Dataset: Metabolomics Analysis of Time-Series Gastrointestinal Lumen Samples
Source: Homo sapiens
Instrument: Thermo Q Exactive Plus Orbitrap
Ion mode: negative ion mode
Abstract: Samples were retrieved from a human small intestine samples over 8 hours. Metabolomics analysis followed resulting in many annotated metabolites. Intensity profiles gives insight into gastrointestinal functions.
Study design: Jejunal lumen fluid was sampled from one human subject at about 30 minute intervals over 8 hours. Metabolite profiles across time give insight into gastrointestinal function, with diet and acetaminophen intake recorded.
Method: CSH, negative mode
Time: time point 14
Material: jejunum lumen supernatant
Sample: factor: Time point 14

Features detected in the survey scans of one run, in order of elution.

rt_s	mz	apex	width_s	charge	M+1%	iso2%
461	213.0223	1.4e5	5	-	-	-
461	291.0428	1.2e5	6	-	-	-
463	656.5742	3.1e5	4	1	46	-
463	212.0992	1.9e5	16	-	-	-
463	141.0516	1.6e5	2	-	-	-
463	683.5931	1.2e5	3	-	-	-
463	682.5922	1.2e5	2	-	-	-
464	212.0201	1.1e6	5	-	-	-
464	213.1355	1.5e5	5	-	-	-
464	680.6185	1.6e5	3	-	-	-
464	215.0811	1.1e5	5	-	-	-
464	211.2257	2.2e5	7	-	-	-
464	137.0259	1.6e5	3	-	-	-
465	426.9810	1.2e5	5	-	-	-
465	220.9948	1.2e5	23	-	-	-
465	404.9502	1.1e5	4	-	-	-
465	143.1062	3.0e5	7	-	-	-
465	135.0342	2.5e5	8	-	-	-
465	707.5970	1.2e5	3	-	-	-
465	718.6105	1.2e5	4	-	-	-
466	194.9874	1.3e5	13	-	-	-
467	415.3056	1.1e5	3	-	-	-
467	578.4150	1.1e5	3	-	-	-
468	215.0809	1.0e5	5	-	-	-
468	142.0395	1.0e5	7	-	-	-
469	220.9948	1.1e5	3	-	-	-
469	213.0143	1.1e5	4	-	-	-
469	135.0343	2.4e5	7	-	-	-
470	300.9112	1.3e5	3	-	-	-
470	404.8958	1.2e5	5	-	-	-
470	352.9767	1.1e5	5	-	-	-
470	620.4616	1.0e5	4	-	-	-
471	213.1355	1.4e5	1	-	-	-
471	549.5603	1.4e5	6	-	-	-
472	114.9347	1.3e5	3	-	-	-
472	455.0124	1.2e5	5	-	-	-
472	138.0181	1.1e5	3	-	-	-
472	192.9572	1.1e5	2	-	-	-
472	276.9420	1.5e5	1	-	-	-
472	213.1324	1.5e5	5	-	-	-
473	218.9625	1.0e5	28	-	-	-
474	137.0260	2.2e5	5	-	-	-
474	279.2319	1.5e5	4	-	-	-
475	393.2946	2.1e5	14	-	-	-
475	344.9294	1.5e5	4	-	-	-
475	157.0855	1.7e5	2	-	-	-
475	394.2618	1.2e5	3	-	-	-
475	212.0483	1.7e5	4	-	-	-
476	486.8989	1.1e5	6	-	-	-
478	212.0449	1.1e5	3	-	-	-
478	135.0342	2.5e5	7	-	-	-
478	212.0992	1.8e5	5	-	-	-
478	494.9194	1.2e5	2	-	-	-
479	143.1062	3.3e5	44	-	-	-
480	212.9269	3.0e5	5	-	-	-
480	213.0147	1.4e5	3	-	-	-
480	469.0276	1.2e5	4	-	-	-
481	873.6369	1.4e5	3	1	41	-
481	412.9167	1.1e5	10	-	-	-
483	670.5898	2.0e5	3	-	-	-
483	440.9477	1.2e5	7	-	-	-
483	137.0260	1.9e5	7	-	-	-
483	508.9349	1.1e5	2	-	-	-
484	486.8984	1.3e5	2	-	-	-
484	135.0341	2.2e5	3	-	-	-
484	305.0585	1.9e5	7	-	-	-
485	212.0960	1.7e5	9	-	-	-
485	196.0238	1.3e5	3	-	-	-
486	155.9455	1.4e5	7	-	-	-
486	212.1339	8.6e5	3	-	-	-
486	212.1268	7.6e5	6	-	-	-
486	212.9266	3.5e5	4	-	-	-
486	211.2263	3.1e5	6	-	-	-
487	135.0343	2.8e5	5	-	-	-
487	334.1059	1.1e5	5	-	-	-
487	146.9644	1.1e5	8	-	-	-
487	370.2428	1.3e5	7	-	-	-
487	890.6830	1.2e5	5	-	-	-
487	447.2168	1.1e5	2	-	-	-
489	213.1332	1.6e5	4	-	-	-
489	448.9955	1.3e5	8	-	-	-
490	344.9781	1.4e5	6	-	-	-
491	137.0259	1.9e5	4	-	-	-
492	212.0993	1.9e5	9	-	-	-
492	310.9012	1.6e5	4	-	-	-
492	316.9833	1.4e5	7	-	-	-
492	215.0810	1.3e5	2	-	-	-
492	669.5660	5.5e5	4	1	52	-
492	492.3608	2.1e5	7	-	-	-
492	325.1832	2.1e5	6	-	-	-
492	316.1030	1.9e5	2	-	-	-
492	284.2668	1.8e5	5	-	-	-
492	379.2675	1.4e5	4	-	-	-
493	344.1344	1.9e5	9	-	-	-
493	141.0465	1.7e5	9	-	-	-
493	269.2479	1.1e5	4	-	-	-
494	212.0134	7.7e5	2	-	-	-
494	139.0055	4.0e5	25	-	-	-
494	137.0259	1.8e5	3	-	-	-
494	483.3265	1.7e5	2	-	-	-
494	291.0430	1.5e5	3	-	-	-
494	439.2821	1.6e5	4	-	-	-
495	344.9293	1.8e5	9	-	-	-
495	186.1124	1.3e5	2	-	-	-
495	212.0517	2.6e5	24	-	-	-
495	118.0282	1.8e5	23	-	-	-
495	256.0819	1.4e5	3	-	-	-
495	118.9679	1.3e5	4	-	-	-
496	685.5532	2.5e5	4	1	57	52
496	420.3219	1.2e5	2	-	-	-
496	119.0235	1.1e5	4	-	-	-
497	709.5972	7.7e5	3	1	42	9
497	819.6378	2.0e5	2	-	-	-
498	469.0277	1.5e5	5	-	-	-
498	136.9896	1.2e5	3	-	-	-
498	213.1321	1.4e5	4	-	-	-
499	140.9848	1.8e5	8	-	-	-
499	336.9087	1.5e5	3	-	-	-
500	215.0808	1.0e5	5	-	-	-
500	374.8934	1.0e5	12	-	-	-
500	121.0279	1.7e5	8	-	-	-
500	379.2675	1.1e5	5	-	-	-
501	415.3052	1.2e5	6	-	-	-
501	214.0801	8.3e5	3	-	-	-
501	141.0471	1.5e5	4	-	-	-
501	212.1026	1.3e5	9	-	-	-
502	330.9989	1.9e5	10	-	-	-
502	140.9853	1.8e5	2	-	-	-
503	684.6055	2.4e5	4	-	-	-
503	137.0259	2.3e5	2	-	-	-
503	286.1107	1.3e5	4	-	-	-
503	686.6035	1.2e5	2	-	-	-
503	708.6494	1.2e5	3	-	-	-
503	136.9896	1.1e5	6	-	-	-
503	382.9140	1.5e5	2	-	-	-
503	359.1524	1.3e5	3	-	-	-
504	135.0343	2.5e5	13	-	-	-
504	146.9644	1.2e5	8	-	-	-
504	232.9235	8.4e5	281	-	-	-
504	212.0473	1.7e5	10	-	-	-
504	291.0430	1.5e5	6	-	-	-
505	192.9571	1.0e5	10	-	-	-
506	211.2260	2.8e5	5	-	-	-
506	413.0017	1.2e5	9	-	-	-
506	849.6357	1.1e5	3	-	-	-
506	418.9662	1.1e5	5	-	-	-
507	217.0380	1.2e5	18	-	-	-
507	146.0232	1.1e5	9	-	-	-
508	885.6813	2.0e5	2	-	-	-
509	215.0812	1.3e5	4	-	-	-
509	212.0441	1.0e5	2	-	-	-
509	439.2823	1.4e5	4	-	-	-
509	420.3218	9.8e4	5	-	-	-
510	899.6970	6.9e5	4	1	62	20
510	875.6520	6.0e5	4	1	72	55
510	448.9956	1.5e5	3	-	-	-
510	450.3134	1.4e5	3	-	-	-
510	820.6415	1.2e5	5	-	-	-
510	256.9564	1.2e5	4	-	-	-
510	409.2435	1.2e5	2	-	-	-
510	394.2867	1.2e5	4	-	-	-
510	886.6831	1.1e5	2	-	-	-
510	620.4626	1.2e5	4	-	-	-
511	128.0031	1.3e5	3	-	-	-
512	227.2007	1.3e5	7	-	-	-
513	220.0190	1.4e5	2	-	-	-
513	383.1736	1.2e5	4	-	-	-
513	262.9263	1.1e5	8	-	-	-
513	135.0342	2.7e5	10	-	-	-
513	148.1116	1.6e5	12	-	-	-
513	141.0218	1.9e5	18	-	-	-
513	232.9782	1.5e5	7	-	-	-
514	486.8986	1.3e5	2	-	-	-
514	394.2870	1.2e5	3	-	-	-
515	214.0801	8.5e5	4	1	15	-
515	143.1061	3.2e5	3	-	-	-
515	316.9835	1.3e5	2	-	-	-
515	212.0124	2.6e5	4	-	-	-
515	213.1361	1.7e5	4	-	-	-
515	141.0088	1.7e5	16	-	-	-
515	141.0474	1.4e5	7	-	-	-
515	138.0181	1.1e5	5	-	-	-
516	508.9351	1.1e5	8	-	-	-
517	116.9270	1.4e5	7	-	-	-
517	591.6069	1.6e5	2	-	-	-
517	232.9644	1.2e5	5	-	-	-
518	212.0434	1.2e5	7	-	-	-
518	215.0812	1.1e5	3	-	-	-
519	135.0344	2.4e5	6	-	-	-
520	426.9321	1.9e5	2	-	-	-
520	212.0209	7.1e5	3	-	-	-
520	156.9796	1.6e5	2	-	-	-
520	176.9481	1.5e5	5	-	-	-
520	620.4622	1.3e5	3	-	-	-
521	344.1344	2.0e5	19	-	-	-
521	137.0260	1.9e5	10	-	-	-
521	415.3057	1.1e5	2	-	-	-
521	129.0905	1.3e5	8	-	-	-
522	336.9632	2.1e5	11	-	-	-
522	352.9767	1.1e5	8	-	-	-
